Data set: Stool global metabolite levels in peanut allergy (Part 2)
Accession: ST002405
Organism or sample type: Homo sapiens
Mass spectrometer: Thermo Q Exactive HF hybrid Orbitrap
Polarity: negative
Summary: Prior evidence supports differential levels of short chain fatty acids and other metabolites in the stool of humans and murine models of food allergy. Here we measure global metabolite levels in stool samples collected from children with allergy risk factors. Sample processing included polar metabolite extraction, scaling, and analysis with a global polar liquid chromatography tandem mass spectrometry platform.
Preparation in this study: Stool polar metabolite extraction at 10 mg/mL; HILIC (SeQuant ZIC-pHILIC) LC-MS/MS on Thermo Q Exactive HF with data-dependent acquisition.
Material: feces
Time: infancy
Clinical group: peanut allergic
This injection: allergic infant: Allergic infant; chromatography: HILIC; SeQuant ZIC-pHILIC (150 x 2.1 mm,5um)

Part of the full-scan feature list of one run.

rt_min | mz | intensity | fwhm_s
8.72 | 180.052 | 4.7e4 | 15
8.72 | 246.098 | 4.4e4 | 13
8.74 | 128.035 | 1.8e5 | 8
8.74 | 147.066 | 1.6e5 | 22
8.74 | 124.991 | 1.5e5 | 5
8.74 | 87.008 | 1.1e5 | 46
8.74 | 131.034 | 8.7e4 | 17
8.74 | 372.151 | 7.8e4 | 13
8.74 | 343.124 | 5.9e4 | 12
8.74 | 254.114 | 4.6e4 | 14
8.74 | 140.035 | 4.4e4 | 17
8.76 | 125.035 | 9.4e4 | 12
8.76 | 87.008 | 8.9e4 | 11
8.76 | 313.104 | 5.2e4 | 10
8.76 | 219.098 | 4.8e4 | 27
8.76 | 76.969 | 4.7e4 | 31
8.76 | 114.055 | 4.3e4 | 8
8.78 | 96.969 | 7.2e4 | 25
8.78 | 258.098 | 5.9e4 | 19
8.78 | 244.082 | 4.9e4 | 19
8.78 | 207.087 | 4.3e4 | 9
8.80 | 116.034 | 1.4e5 | 9
8.80 | 132.066 | 1.4e5 | 8
8.80 | 103.039 | 1.3e5 | 15
8.80 | 178.043 | 9.9e4 | 20
8.80 | 325.125 | 4.3e4 | 10
8.82 | 232.082 | 2.1e5 | 17
8.82 | 322.114 | 5.4e4 | 29
8.82 | 152.995 | 4.4e4 | 16
8.84 | 179.035 | 2.5e5 | 19
8.84 | 363.120 | 2.4e5 | 13
8.84 | 171.041 | 1.3e5 | 6
8.84 | 157.050 | 1.2e5 | 22
8.84 | 121.029 | 1.2e5 | 23
8.84 | 252.088 | 7.9e4 | 17
8.84 | 131.071 | 7.6e4 | 28
8.84 | 414.162 | 5.9e4 | 17
8.84 | 199.072 | 4.3e4 | 13
8.86 | 132.066 | 1.5e5 | 10
8.86 | 128.395 | 7.7e4 | 11
